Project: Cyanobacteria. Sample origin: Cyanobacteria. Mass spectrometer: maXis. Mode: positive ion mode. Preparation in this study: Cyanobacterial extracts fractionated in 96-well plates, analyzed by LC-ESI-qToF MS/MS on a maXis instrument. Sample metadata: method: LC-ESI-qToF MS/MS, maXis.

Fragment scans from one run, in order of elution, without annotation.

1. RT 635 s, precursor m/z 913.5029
big peaks [above 30% of base peak]: 845.515 846.518 | mid-size peaks [10-30%]: 543.293 847.524 | small peaks [below 10%]: 121.101 145.098 159.120 259.078 281.063 299.073 347.195 348.196 494.560 521.303 544.298 545.305 583.278 584.281 867.491 868.496 909.694 911.636

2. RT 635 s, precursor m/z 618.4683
big peaks [above 30% of base peak]: 618.467 | mid-size peaks [10-30%]: 320.256 392.275 | small peaks [below 10%]: 128.058 140.154 150.067 161.138 220.101 266.143 279.201 308.224 333.216 359.215 390.294 404.325 421.312 450.315 518.347 615.471 615.556 616.460 616.567

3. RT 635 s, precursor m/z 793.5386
big peaks [above 30% of base peak]: 793.538 | mid-size peaks [10-30%]: 349.196 489.243 491.263 492.262 493.277 497.304 | small peaks [below 10%]: 233.188 307.228 361.279 467.270 468.278 490.251 494.274 537.307 543.286 544.293 545.306 546.312 710.464 761.460 791.523

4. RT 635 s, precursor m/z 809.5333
big peaks [above 30% of base peak]: 681.418 809.538 | mid-size peaks [10-30%]: 497.307 498.308 501.362 682.419 683.420 745.480 806.506 806.516 807.518 | small peaks [below 10%]: 313.273 425.178 466.537 494.288 569.327 580.495 651.409 669.407 746.489 762.460 791.492

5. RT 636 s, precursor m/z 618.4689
big peaks [above 30% of base peak]: 618.470 | small peaks [below 10%]: 151.069 158.962 164.919 205.086 263.130 320.249 323.214 333.238 363.227 450.321 472.333 519.352 537.322 601.484 602.469 615.259 615.461 615.495 615.569 616.270 616.490

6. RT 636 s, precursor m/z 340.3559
big peaks [above 30% of base peak]: 340.357 | small peaks [below 10%]: 100.075 160.136 261.924 281.147 298.311 319.906 338.339

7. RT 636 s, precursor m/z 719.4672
big peaks [above 30% of base peak]: 717.452 719.468 | mid-size peaks [10-30%]: 203.056 441.241 489.246 | small peaks [below 10%]: 98.031 183.175 243.081 257.207 274.258 276.223 349.197 443.314 469.281 491.266 491.337 492.261 556.306 580.462 633.421 716.535 717.569

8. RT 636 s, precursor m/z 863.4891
big peaks [above 30% of base peak]: 795.501 796.503 | mid-size peaks [10-30%]: 491.261 493.277 522.591 523.598 797.504 798.505 817.480 | small peaks [below 10%]: 163.155 203.064 219.210 226.966 492.265 494.275 494.564 543.295 545.312 546.310 793.540 861.506 861.527

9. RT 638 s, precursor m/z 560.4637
big peaks [above 30% of base peak]: 560.466 | mid-size peaks [10-30%]: 557.494 | small peaks [below 10%]: 131.088 142.940 171.119 189.188 216.179 244.212 279.191 280.192 283.229 304.221 307.223 311.260 333.264 426.266 495.742 502.288 523.277 526.303 542.450 558.492

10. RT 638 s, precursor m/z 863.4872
big peaks [above 30% of base peak]: 795.504 796.507 | mid-size peaks [10-30%]: 493.272 797.513 861.567 | small peaks [below 10%]: 218.919 299.073 320.869 480.558 491.261 492.268 494.282 522.597 543.291 544.283 793.496 794.556 798.514 818.485 859.549 861.668 863.491

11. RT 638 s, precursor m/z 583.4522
big peaks [above 30% of base peak]: 583.455 | mid-size peaks [10-30%]: 253.266 520.471 580.456 | small peaks [below 10%]: 136.059 171.121 210.927 224.100 224.198 308.885 326.249 361.239 395.279 414.344 459.762 465.271 514.796 519.449 562.436 580.628 581.302 581.426

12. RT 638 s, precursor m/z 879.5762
big peaks [above 30% of base peak]: 745.485 746.489 879.584 | mid-size peaks [10-30%]: 90.982 131.085 165.985 210.933 226.948 372.194 474.118 491.252 560.467 566.327 681.428 746.265 795.503 814.534 831.504 832.444 861.576 877.531 877.597

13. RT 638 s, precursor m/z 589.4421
big peaks [above 30% of base peak]: 164.922 589.444 | mid-size peaks [10-30%]: 142.936 252.876 468.359 511.282 587.406 | small peaks [below 10%]: 140.956 156.075 161.093 166.911 243.208 260.207 337.258 352.904 362.924 366.299 379.276 388.861 389.205 535.369 587.497

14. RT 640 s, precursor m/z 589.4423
big peaks [above 30% of base peak]: 589.447 | mid-size peaks [10-30%]: 164.918 313.295 511.277 586.477 587.415 587.466 | small peaks [below 10%]: 163.148 177.160 181.167 184.885 198.137 210.929 215.088 252.876 261.217 333.243 362.273 474.375 511.312 555.345 587.531

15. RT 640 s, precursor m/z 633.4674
big peaks [above 30% of base peak]: 226.953 362.926 430.913 633.470 | mid-size peaks [10-30%]: 148.074 158.963 431.923 550.259 630.464 631.431 | small peaks [below 10%]: 211.127 224.118 231.103 287.201 338.836 346.300 451.314 476.345 498.909 547.366 566.717 567.446

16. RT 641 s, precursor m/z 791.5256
big peaks [above 30% of base peak]: 107.094 164.917 171.122 226.949 253.139 275.203 282.080 313.271 339.196 367.207 468.907 491.263 493.280 515.285 522.580 543.303 545.308 631.517 672.464 788.634 789.515 791.525

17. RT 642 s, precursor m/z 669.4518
big peaks [above 30% of base peak]: 669.457 | mid-size peaks [10-30%]: 226.948 469.276 | small peaks [below 10%]: 98.035 129.987 147.119 158.962 166.167 229.212 232.909 286.253 362.925 371.203 394.805 430.917 441.250 485.945 598.408 599.423 648.418 667.433 667.478

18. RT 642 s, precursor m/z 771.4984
big peaks [above 30% of base peak]: 769.484 771.504 | mid-size peaks [10-30%]: 226.952 491.262 493.281 498.904 519.294 520.299 566.884 | small peaks [below 10%]: 97.029 128.043 149.134 158.962 335.258 430.920 447.251 484.331 489.250 492.269 499.898 670.348 755.499

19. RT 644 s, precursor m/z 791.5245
big peaks [above 30% of base peak]: 791.528 | mid-size peaks [10-30%]: 441.299 491.261 493.272 497.310 535.285 721.489 789.508 | small peaks [below 10%]: 97.027 179.152 262.227 317.208 368.251 446.290 466.164 488.799 498.310 535.349 536.289 545.307 598.739 789.593

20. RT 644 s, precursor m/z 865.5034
big peaks [above 30% of base peak]: 797.516 798.521 | mid-size peaks [10-30%]: 226.948 232.908 796.487 799.526 | small peaks [below 10%]: 164.922 191.107 249.192 259.097 295.164 311.170 341.272 388.851 522.599 566.454 792.472 793.543 815.537 819.490 862.634 863.571

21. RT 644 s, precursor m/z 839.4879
big peaks [above 30% of base peak]: 771.506 772.499 | mid-size peaks [10-30%]: 226.951 243.217 430.917 491.254 494.267 519.309 543.293 566.870 566.898 585.445 702.855 709.426 750.479 769.479 770.859 773.512 836.492 836.547 837.513 837.559

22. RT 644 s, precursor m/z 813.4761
big peaks [above 30% of base peak]: 745.489 746.485 | mid-size peaks [10-30%]: 497.297 517.271 747.491 809.558 810.525 | small peaks [below 10%]: 95.086 147.119 193.192 212.218 279.008 285.242 440.081 557.414 681.403 703.886 746.684 748.510 767.477 767.559 813.481

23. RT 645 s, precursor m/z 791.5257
big peaks [above 30% of base peak]: 791.528 | mid-size peaks [10-30%]: 313.275 491.259 497.311 | small peaks [below 10%]: 109.104 134.120 243.081 283.236 301.205 317.204 493.279 498.312 535.299 536.286 545.297 546.332 748.058 788.551 788.621 789.503 789.518 789.590

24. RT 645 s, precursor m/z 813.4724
big peaks [above 30% of base peak]: 745.484 746.490 | mid-size peaks [10-30%]: 517.288 747.487 | small peaks [below 10%]: 176.114 259.078 467.272 469.277 518.280 557.417 559.281 561.289 677.434 677.807 748.505 767.453 809.510 809.570 810.463 810.542 811.520 811.570

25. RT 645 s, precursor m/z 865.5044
big peaks [above 30% of base peak]: 797.523 798.519 | mid-size peaks [10-30%]: 388.850 795.497 796.506 | small peaks [below 10%]: 164.921 203.030 240.061 265.048 331.290 436.869 443.301 445.357 447.939 609.378 777.404 798.631 799.522 816.516 820.528 862.810 863.564

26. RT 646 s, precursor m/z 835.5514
big peaks [above 30% of base peak]: 497.311 665.381 705.417 771.505 789.508 835.549 | mid-size peaks [10-30%]: 226.951 252.874 316.100 361.234 362.944 409.169 441.287 491.273 522.592 566.886 666.385 666.440 769.493 790.522 817.538 833.533

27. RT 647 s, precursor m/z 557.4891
big peaks [above 30% of base peak]: 279.191 555.448 557.489 | mid-size peaks [10-30%]: 201.174 259.206 285.241 | small peaks [below 10%]: 161.129 204.974 241.194 271.306 275.119 333.249 356.183 420.760 463.918 511.827 515.187 516.505 540.506 554.373 555.835 555.854

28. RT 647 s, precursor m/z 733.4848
big peaks [above 30% of base peak]: 733.484 | small peaks [below 10%]: 164.926 217.114 226.953 232.904 271.222 279.238 285.240 415.206 442.790 455.253 456.271 457.272 494.559 502.335 519.291 520.293 522.596 522.650 537.326 668.435 730.552

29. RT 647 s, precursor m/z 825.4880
big peaks [above 30% of base peak]: 789.513 790.508 821.515 822.519 823.523 825.487 | mid-size peaks [10-30%]: 492.278 497.317 517.279 519.292 520.292 533.270 544.297 739.407 804.509 823.596 | small peaks [below 10%]: 359.213 361.264 545.306 661.260 820.192 822.620

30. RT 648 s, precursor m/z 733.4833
big peaks [above 30% of base peak]: 733.486 | mid-size peaks [10-30%]: 469.272 505.280 | small peaks [below 10%]: 164.918 185.039 213.220 270.170 285.243 335.240 440.281 441.301 455.278 456.265 470.278 494.563 495.577 506.277 522.598 621.128 706.438 717.453 731.510

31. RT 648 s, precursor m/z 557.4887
big peaks [above 30% of base peak]: 279.192 555.458 557.488 | mid-size peaks [10-30%]: 91.061 260.245 | small peaks [below 10%]: 97.101 119.079 158.977 163.142 217.199 259.232 270.317 285.243 333.234 340.351 345.207 352.915 420.785 442.288 555.346 555.530 555.607

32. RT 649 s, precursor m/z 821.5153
big peaks [above 30% of base peak]: 821.517 | small peaks [below 10%]: 61.024 185.133 359.223 497.306 517.273 518.285 519.292 520.299 521.293 543.291 545.306 546.310 789.507 803.506 804.512 805.518 817.533 818.549 818.717 819.504 819.555

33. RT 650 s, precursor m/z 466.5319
big peaks [above 30% of base peak]: 466.533 | small peaks [below 10%]: 208.086 214.252 231.910 242.280 252.874 254.272 333.274 351.148 366.271 423.147

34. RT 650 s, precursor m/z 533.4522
big peaks [above 30% of base peak]: 533.450 | mid-size peaks [10-30%]: 531.520 | small peaks [below 10%]: 149.127 169.047 203.180 215.186 226.948 267.126 317.794 336.797 419.084 419.300 423.005 437.428 438.278 444.378 452.805 463.374 466.778 518.461 529.365 531.357

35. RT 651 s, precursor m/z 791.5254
big peaks [above 30% of base peak]: 519.290 791.523 | mid-size peaks [10-30%]: 335.254 497.306 613.474 614.477 789.503 | small peaks [below 10%]: 121.102 135.116 159.114 191.141 243.084 260.207 317.204 336.263 337.279 491.257 498.315 535.280 595.463 787.527 789.564

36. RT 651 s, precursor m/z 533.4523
big peaks [above 30% of base peak]: 533.449 | mid-size peaks [10-30%]: 262.248 352.345 472.365 531.394 531.508 | small peaks [below 10%]: 123.120 142.940 226.165 226.957 227.256 242.190 257.132 267.125 367.234 399.351 421.330 471.816 531.331 531.429 531.468 531.545

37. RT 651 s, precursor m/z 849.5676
big peaks [above 30% of base peak]: 849.565 | mid-size peaks [10-30%]: 497.311 593.329 | small peaks [below 10%]: 121.107 156.938 209.192 242.937 295.953 311.059 375.248 420.787 494.574 533.009 543.300 565.329 594.334 613.480 832.541 845.511 846.080 846.532 847.518

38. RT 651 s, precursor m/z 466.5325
big peaks [above 30% of base peak]: 466.531 | small peaks [below 10%]: 177.858 192.064 242.282 282.318 387.990 391.369 407.735 435.958 463.398 464.311

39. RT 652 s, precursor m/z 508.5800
big peaks [above 30% of base peak]: 508.579 | small peaks [below 10%]: 242.277 250.272 254.252 256.295 257.308 271.154 271.320 283.229 385.145 425.303 441.285 442.299 450.501 471.838 477.402 489.704 491.454 492.549 494.296 506.526 506.570

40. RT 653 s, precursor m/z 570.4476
big peaks [above 30% of base peak]: 570.446 | small peaks [below 10%]: 118.024 123.113 142.938 191.180 226.940 231.858 282.305 284.318 339.248 419.258 438.393 488.454 527.324 528.416 540.341 544.323 556.468 567.594 568.443 568.899

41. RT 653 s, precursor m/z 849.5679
big peaks [above 30% of base peak]: 849.564 | mid-size peaks [10-30%]: 306.184 331.216 421.184 497.315 498.360 593.322 845.508 846.527 847.520 847.633 | small peaks [below 10%]: 297.194 360.197 457.211 494.561 535.288 594.331 756.851 766.552 796.542 835.543 837.408

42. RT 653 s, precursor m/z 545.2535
big peaks [above 30% of base peak]: 530.455 545.252 | mid-size peaks [10-30%]: 243.208 252.235 329.317 366.302 443.215 458.242 459.242 485.218 543.383 | small peaks [below 10%]: 110.061 160.126 253.243 273.213 305.133 327.305 348.288 429.201 457.262 482.426 543.243

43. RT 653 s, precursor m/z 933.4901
big peaks [above 30% of base peak]: 519.291 797.514 798.517 | mid-size peaks [10-30%]: 799.517 | small peaks [below 10%]: 146.118 265.242 299.068 311.295 389.191 441.293 442.340 535.310 559.298 713.420 735.545 773.526 797.645 812.637 820.503 887.463 928.807 931.664

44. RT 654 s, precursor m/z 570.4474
big peaks [above 30% of base peak]: 570.448 | small peaks [below 10%]: 142.939 144.937 170.138 186.121 300.219 305.184 313.174 315.245 430.914 455.457 521.588 526.295 527.293 527.331 528.301 535.312 548.969 553.455 567.406 567.895 568.426

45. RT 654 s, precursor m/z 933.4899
big peaks [above 30% of base peak]: 797.514 798.515 | mid-size peaks [10-30%]: 519.292 520.298 799.529 931.668 | small peaks [below 10%]: 114.047 164.916 261.216 335.256 363.253 438.496 441.295 521.311 531.232 541.283 798.862 800.527 802.539 855.961 930.641 931.526

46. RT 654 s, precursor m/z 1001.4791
big peaks [above 30% of base peak]: 797.516 798.528 955.473 | mid-size peaks [10-30%]: 226.953 324.204 368.870 443.046 495.564 508.581 519.293 521.304 559.281 661.164 797.600 799.542 819.505 820.492 842.187 931.682 957.493 | small peaks [below 10%]: 259.076 493.103

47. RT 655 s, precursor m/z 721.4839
big peaks [above 30% of base peak]: 721.490 | mid-size peaks [10-30%]: 441.244 467.266 495.287 719.472 | small peaks [below 10%]: 109.111 183.174 185.039 203.055 226.953 232.913 243.085 258.216 283.228 445.279 521.307 564.738 610.438 685.436 686.962 718.812 719.830

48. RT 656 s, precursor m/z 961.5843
big peaks [above 30% of base peak]: 961.588 | mid-size peaks [10-30%]: 659.357 797.524 798.520 921.404 959.568 | small peaks [below 10%]: 66.080 184.888 191.033 192.022 430.916 456.951 466.445 467.377 467.542 654.327 660.371 702.368 705.358 824.631 862.586 957.678

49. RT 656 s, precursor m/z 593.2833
big peaks [above 30% of base peak]: 164.921 | mid-size peaks [10-30%]: 200.954 210.931 252.880 363.281 526.304 590.399 591.452 593.290 | small peaks [below 10%]: 142.938 166.913 168.146 239.117 243.224 263.246 336.262 363.316 466.780 498.561 506.593 589.582 590.466

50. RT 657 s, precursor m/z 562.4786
big peaks [above 30% of base peak]: 562.482 | mid-size peaks [10-30%]: 560.467 | small peaks [below 10%]: 142.941 183.964 226.951 233.159 258.045 285.243 287.133 289.919 362.927 409.443 504.364 525.303 526.313 545.484 558.503 559.380 559.513 559.597 560.386 560.525

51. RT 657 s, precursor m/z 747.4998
big peaks [above 30% of base peak]: 745.492 747.505 | mid-size peaks [10-30%]: 709.388 | small peaks [below 10%]: 147.122 149.096 149.135 158.913 193.047 283.020 469.278 470.283 471.276 494.572 495.293 497.323 587.482 647.816 710.388 732.498 743.554 744.457 745.574

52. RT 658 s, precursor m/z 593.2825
big peaks [above 30% of base peak]: 164.919 | mid-size peaks [10-30%]: 122.109 142.937 161.133 184.888 210.928 244.094 252.874 254.294 335.256 337.278 530.018 590.397 590.473 590.518 591.417 591.464 | small peaks [below 10%]: 259.063 388.850 553.336 561.311 593.284

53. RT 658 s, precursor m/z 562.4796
big peaks [above 30% of base peak]: 562.480 | small peaks [below 10%]: 142.937 156.147 158.961 213.165 226.950 259.226 281.211 294.938 296.338 362.924 430.911 525.302 525.417 531.204 541.511 544.464 546.473 559.376 559.468 559.509 560.460

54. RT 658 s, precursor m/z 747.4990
big peaks [above 30% of base peak]: 709.383 745.487 747.502 | mid-size peaks [10-30%]: 337.273 | small peaks [below 10%]: 107.089 164.940 222.227 365.223 423.275 481.309 494.294 494.577 497.302 507.295 538.056 566.436 588.494 625.365 710.383 731.522 732.527 743.509

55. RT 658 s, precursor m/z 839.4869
big peaks [above 30% of base peak]: 771.504 772.505 | mid-size peaks [10-30%]: 491.263 521.309 773.509 | small peaks [below 10%]: 158.968 226.949 291.200 296.938 299.067 337.272 492.253 543.294 561.292 562.301 585.452 637.427 709.453 722.126 775.514 793.486 837.554

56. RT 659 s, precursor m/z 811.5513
big peaks [above 30% of base peak]: 811.551 | mid-size peaks [10-30%]: 146.117 301.089 315.104 385.180 497.312 569.329 583.343 611.364 669.416 745.476 747.512 808.577 809.522 | small peaks [below 10%]: 305.240 373.109 415.156 571.328 597.372 681.400 807.532 809.699

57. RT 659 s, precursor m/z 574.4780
big peaks [above 30% of base peak]: 574.479 | mid-size peaks [10-30%]: 209.038 504.432 572.469 | small peaks [below 10%]: 103.056 141.098 216.133 368.986 377.317 438.150 507.331 537.466 558.501 559.452 571.383 571.456 572.435 572.973

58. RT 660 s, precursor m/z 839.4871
big peaks [above 30% of base peak]: 771.500 772.502 | mid-size peaks [10-30%]: 773.509 835.544 836.559 837.556 | small peaks [below 10%]: 226.951 362.933 430.908 431.930 469.281 470.287 491.259 492.258 493.323 521.316 543.295 566.880 583.428 586.444 774.557 793.482

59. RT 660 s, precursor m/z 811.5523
big peaks [above 30% of base peak]: 811.547 | mid-size peaks [10-30%]: 301.096 373.108 377.267 385.183 497.298 497.313 498.310 669.423 681.418 745.478 747.492 807.484 809.531 | small peaks [below 10%]: 207.133 302.086 360.138 416.167 569.328 574.424 605.502 809.479

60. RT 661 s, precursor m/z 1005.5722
big peaks [above 30% of base peak]: 937.583 938.587 | mid-size peaks [10-30%]: 659.358 939.590 940.596 | small peaks [below 10%]: 143.086 357.144 421.134 494.575 495.572 519.283 522.604 522.640 660.160 660.355 772.489 774.492 775.546 797.522 798.527 939.917 959.561

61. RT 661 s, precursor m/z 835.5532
big peaks [above 30% of base peak]: 835.553 | small peaks [below 10%]: 226.949 245.117 291.195 362.915 437.803 497.315 498.908 519.424 523.273 566.886 579.317 668.404 737.473 738.497 771.500 772.498 773.494 793.480 832.596 833.531 833.591

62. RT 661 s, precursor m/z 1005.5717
big peaks [above 30% of base peak]: 937.587 938.587 | mid-size peaks [10-30%]: 494.564 659.358 939.593 | small peaks [below 10%]: 121.106 158.965 375.208 439.212 522.605 593.267 660.411 681.351 694.386 797.515 835.556 836.550 940.591 956.491 959.546 1003.582 1003.666

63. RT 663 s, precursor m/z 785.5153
big peaks [above 30% of base peak]: 507.292 785.518 | mid-size peaks [10-30%]: 156.157 226.947 423.296 441.280 519.295 521.304 686.453 699.428 721.482 | small peaks [below 10%]: 99.054 158.972 165.073 170.957 201.164 230.999 321.246 447.287 719.468 782.534 782.695
